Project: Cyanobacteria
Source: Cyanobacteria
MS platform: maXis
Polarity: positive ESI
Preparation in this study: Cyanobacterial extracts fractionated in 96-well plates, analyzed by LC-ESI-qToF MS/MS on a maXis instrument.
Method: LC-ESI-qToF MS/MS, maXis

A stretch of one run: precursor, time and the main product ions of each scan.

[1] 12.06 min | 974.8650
# MAJOR [>40%]
226.950
# MODERATE [10-40%]
85.923 197.152 227.949 249.180 265.967 295.153 303.121 384.144 405.381 417.264 427.271 432.928 456.844 469.926 498.896 522.594 539.818 620.294 634.876 686.456 693.691 702.852 719.473 720.990 736.337 770.869 838.843 842.887 910.643 970.662 971.546 971.601 971.674 972.694 972.823

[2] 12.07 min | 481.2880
# MAJOR [>40%]
441.298 442.299 479.408
# MODERATE [10-40%]
133.084 141.164 142.179 161.128 167.034 177.043 188.101 206.981 226.251 226.952 227.288 254.284 256.310 258.280 261.124 262.145 333.214 339.264 341.007 352.210 362.923 437.237 437.770 439.367 446.288 451.415 461.333 464.502 471.912 478.282 478.315 478.390 479.263

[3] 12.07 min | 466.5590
# MAJOR [>40%]
226.946 463.775 464.305 464.493
# MODERATE [10-40%]
149.022 171.928 227.960 242.254 243.073 243.948 244.119 265.966 277.175 294.934 299.053 305.962 310.342 334.141 384.011 400.712 401.930 403.250 419.328 434.429 449.401 463.288 463.344 464.273 464.548

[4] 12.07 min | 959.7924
# MAJOR [>40%]
313.177 503.239 603.448 633.434 643.453 685.465 686.466 769.556 787.581 889.669 890.671 912.668 955.646 957.661
# MODERATE [10-40%]
107.086 158.965 171.109 173.085 182.050 302.221 309.270 331.191 420.947 451.276 451.398 531.362 615.431 713.300 756.413 788.559 820.915 891.662 897.605 937.529 956.652 957.647

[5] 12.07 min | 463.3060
# MAJOR [>40%]
158.961 159.000 159.968 226.952 231.850 242.279 275.161 393.216 419.833 438.495 461.204 461.483
# MODERATE [10-40%]
111.039 123.944 143.060 175.110 226.985 260.122 265.185 326.351 326.872 336.327 349.698 362.923 366.416 377.198 394.217 405.234 418.244 419.325 447.420 461.268 461.300

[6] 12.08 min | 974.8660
# MAJOR [>40%]
226.949
# MODERATE [10-40%]
116.050 139.073 158.964 191.148 215.139 227.114 294.934 298.187 362.925 430.914 435.321 522.592 536.263 566.868 633.452 634.871 659.263 671.274 689.527 709.552 720.326 770.884 838.828 971.545 971.675
# MINOR [<10%]
245.084 265.962 299.191 304.203 437.179 447.913 603.468 880.652 906.830 972.670

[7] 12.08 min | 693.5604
# MAJOR [>40%]
143.067 150.146 173.070 173.117 247.167 254.186 265.960 283.285 285.100 311.292 354.807 370.189 389.264 407.256 408.317 425.196 440.197 469.239 470.239 505.393 525.283 580.572 581.356 599.086 662.461 689.595 689.661 690.543 690.785 691.383 691.488 691.566 691.779
# MODERATE [10-40%]
244.950 284.955 430.910

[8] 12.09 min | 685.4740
# MAJOR [>40%]
683.593
# MODERATE [10-40%]
227.002 227.261 363.012 682.682 683.669
# MINOR [<10%]
96.112 107.991 164.146 189.143 227.036 229.155 295.012 302.206 306.316 354.295 378.340 411.396 430.364 431.005 431.368 457.446 507.529 551.583 558.598 583.677 597.466 603.455 615.493 619.586 639.573 649.517 668.081 670.686 671.643 683.427

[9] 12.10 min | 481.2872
# MAJOR [>40%]
227.012 441.403
# MODERATE [10-40%]
99.104 130.013 149.058 165.211 172.075 177.151 190.207 242.262 293.308 321.357 328.994 329.358 343.304 344.127 352.305 354.322 396.068 412.462 413.358 414.510 441.467 442.399 449.536 463.356 475.225 478.350 479.446 479.650

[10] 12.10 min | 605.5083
# MAJOR [>40%]
123.138 129.089 130.017 150.160 159.002 179.143 215.152 227.003 230.988 266.023 284.352 293.271 295.083 319.291 334.042 342.295 402.023 421.262 421.909 431.414 470.038 473.018 520.706 533.532 538.047 539.590 545.570 546.728 600.633 602.453 602.621 603.550 603.594 603.641 603.690
# MODERATE [10-40%]
227.255

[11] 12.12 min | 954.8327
# MAJOR [>40%]
145.156 218.234 289.305 313.249 365.323 375.342 522.716 523.732 577.600 603.595 643.599 644.625 769.726 787.744 889.887 890.892 912.893 937.974 951.892
# MODERATE [10-40%]
148.162 244.002 290.314 301.285 349.249 433.450 501.543 504.426 507.470 531.453 578.600 649.672 673.616 685.632 713.724 788.760 911.862

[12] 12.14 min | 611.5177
# MAJOR [>40%]
107.087 108.088 128.079 139.132 243.123 252.875 254.288 258.117 269.971 271.189 275.812 290.170 313.277 313.316 336.159 355.085 355.262 412.308 471.926 474.948 479.160 490.240 508.597 515.812 526.292 540.429 541.359 541.864 560.137 576.738 608.353 608.415 608.490 609.402 609.489

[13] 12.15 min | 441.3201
# MAJOR [>40%]
156.073 159.968 208.162 214.256 226.949 231.189 237.972 240.236 265.966 268.309 277.179 305.155 306.896 357.150 371.162 373.163 376.248 385.257 397.251 438.237 438.479 439.313 439.406

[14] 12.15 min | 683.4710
# MAJOR [>40%]
226.950 311.936 371.155 375.245 409.343 510.857 613.344 619.307 680.473 681.445 681.547
# MODERATE [10-40%]
107.966 108.073 141.014 174.939 180.069 196.063 198.958 219.204 267.241 279.187 283.282 286.227 311.301 403.250 407.184 455.272 530.844 551.930 593.276 599.464 619.360 642.571 648.928 663.523 681.399

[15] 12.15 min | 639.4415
# MAJOR [>40%]
125.024 130.157 153.075 158.962 181.126 184.097 227.952 282.317 293.211 295.232 309.190 503.235 506.468 545.255 553.300 569.321 635.520 636.520 636.616 637.301 637.380
# MODERATE [10-40%]
162.046 163.109 167.142 179.077 186.082 228.959 232.979 283.262 304.158 359.214 362.924 504.244 535.425 571.345 629.977

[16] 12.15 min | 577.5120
# MAJOR [>40%]
129.987 175.147 234.183 301.188 321.234 492.550 509.271 573.693 575.378 575.467 575.633
# MODERATE [10-40%]
146.114 149.095 158.960 165.131 167.096 173.083 190.085 197.982 206.146 265.961 277.146 277.202 310.911 322.219 331.168 357.147 440.373 505.429 507.292 532.455 535.370 542.336 573.850 574.448 574.508

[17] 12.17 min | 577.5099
# MAJOR [>40%]
226.953 282.313 325.217 492.550 505.412 575.374 575.469
# MODERATE [10-40%]
135.004 141.047 254.289 268.313 272.219 277.166 282.279 284.290 284.322 298.242 300.036 319.184 368.286 379.301 401.941 437.247 459.388 464.524 465.932 471.106 492.791 507.374 511.437 513.425 540.341 558.528 574.342 575.555

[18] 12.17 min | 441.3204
# MAJOR [>40%]
311.304 371.162 438.237 439.272
# MODERATE [10-40%]
105.072 150.125 153.094 221.073 242.215 244.942 271.127 314.042 315.168 331.172 356.117 395.322 399.181 401.235 410.274 438.290 438.692 439.313

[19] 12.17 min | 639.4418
# MAJOR [>40%]
283.261 569.312 570.327 636.346 636.515 637.423 637.529
# MODERATE [10-40%]
122.095 172.009 195.101 216.098 224.167 226.949 227.205 253.157 261.131 263.152 294.211 310.312 312.288 339.155 370.971 387.240 425.961 436.935 439.155 457.321 464.417 471.914 504.929 545.256 553.315 554.288 635.517 636.435 637.285

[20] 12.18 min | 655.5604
# MAJOR [>40%]
377.230 653.398
# MODERATE [10-40%]
122.095 135.000 163.148 175.150 216.925 226.950 255.238 257.092 284.845 311.182 325.231 350.276 352.899 362.140 373.206 376.241 378.232 398.843 409.300 417.252 420.883 484.267 495.254 566.893 570.471 606.387 621.408 650.993 652.218 652.488 652.629 653.266 653.515 653.728

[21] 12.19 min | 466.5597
# MAJOR [>40%]
231.184
# MODERATE [10-40%]
226.950 231.227 242.284 265.965 293.172 399.208 427.293 463.271 463.305 463.779 464.297
# MINOR [<10%]
135.858 198.992 214.189 227.952 228.268 232.189 241.107 276.170 279.108 291.195 308.334 397.716 422.441 463.420 463.839

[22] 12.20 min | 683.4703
# MAJOR [>40%]
150.125 173.081 203.061 211.038 216.918 217.191 228.063 232.806 256.904 265.965 320.198 327.089 331.176 343.139 347.262 351.029 371.163 374.271 397.228 411.380 420.891 421.296 428.305 434.086 437.314 450.922 463.873 467.325 487.241 503.308 509.371 610.309 613.342 615.453 635.399 639.506

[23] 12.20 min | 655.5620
# MAJOR [>40%]
377.230 378.233
# MODERATE [10-40%]
129.983 169.155 175.121 226.949 240.163 245.113 254.064 255.223 257.105 283.258 296.945 327.068 340.285 341.221 343.239 356.302 362.925 369.310 375.212 398.816 399.010 417.258 436.536 477.220 539.371 551.286 568.287 570.453 571.402 595.261 627.269 651.502 653.419 653.508

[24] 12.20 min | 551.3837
# MAJOR [>40%]
282.316 481.262
# MODERATE [10-40%]
199.099 213.011 215.097 221.227 226.957 254.291 255.287 257.150 265.963 282.346 287.151 323.175 411.162 464.531 468.203 475.387 481.717 482.269 483.272 484.263 492.548 506.473 508.549 510.813 512.375 534.566 548.616 549.300 549.431

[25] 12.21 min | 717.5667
# MAJOR [>40%]
137.128 139.130 158.964 226.953 233.146 242.159 267.193 271.078 294.944 300.961 310.154 311.881 353.217 365.260 385.946 391.230 396.883 410.299 447.414 463.376 474.503 583.888 632.553 634.328 649.477 714.452 714.544 715.421 715.529
# MODERATE [10-40%]
200.933 213.067 375.246 437.352 526.969 643.385 714.323

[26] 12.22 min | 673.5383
# MAJOR [>40%]
129.988 158.971 199.172 203.129 226.952 248.098 251.135 261.225 331.224 333.222 401.928 417.327 469.932 537.344 641.463 647.415 670.535 671.397 671.480 671.519
# MODERATE [10-40%]
121.103 135.113 237.113 241.262 247.089 252.879 278.232 353.258 376.245 425.292 430.912 488.190 520.589 533.136 611.526 621.560

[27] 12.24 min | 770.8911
# MAJOR [>40%]
158.965 226.951 362.928 430.915 498.902 515.246 516.246
# MODERATE [10-40%]
150.130 159.968 276.144 298.136 336.927 343.135 361.107 409.449 431.908 463.299 464.349 476.234 487.251 495.919 533.260 534.260 535.261 563.256 566.891 567.888 575.712 605.903 655.791 699.578 701.556 767.509 767.728 768.582 768.745

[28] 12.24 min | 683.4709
# MAJOR [>40%]
108.082 124.084 158.964 191.138 226.950 265.971 311.308 312.299 313.292 322.863 382.233 412.260 433.208 455.242 465.323 475.101 522.601 532.483 557.875 559.291 566.898 571.356 612.312 613.289 613.345 616.485 619.399 626.546 653.454 664.458 666.536 679.595 680.534 681.365 681.413 681.569

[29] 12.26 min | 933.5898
# MAJOR [>40%]
226.953 565.237 625.266 829.531
# MODERATE [10-40%]
279.194 285.117 311.294 463.248 466.527 493.231 521.252 522.602 535.232 536.234 537.250 538.255 539.265 552.243 566.244 567.266 569.237 570.249 579.209 581.283 608.255 624.260 626.268 639.241 657.271 789.417 899.529 902.516 915.526 930.673 931.559 931.665

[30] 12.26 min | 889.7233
# MAJOR [>40%]
887.576
# MODERATE [10-40%]
207.100 226.953 289.189 300.977 325.152 343.224 375.284 429.223 430.913 447.901 467.540 503.240 533.255 575.261 615.422 618.433 628.395 634.308 685.461 686.467 687.475 701.459 729.437 769.558 787.573 788.564 789.633 827.537 886.545 886.642 887.651
# MINOR [<10%]
158.961 362.958 680.480 887.708
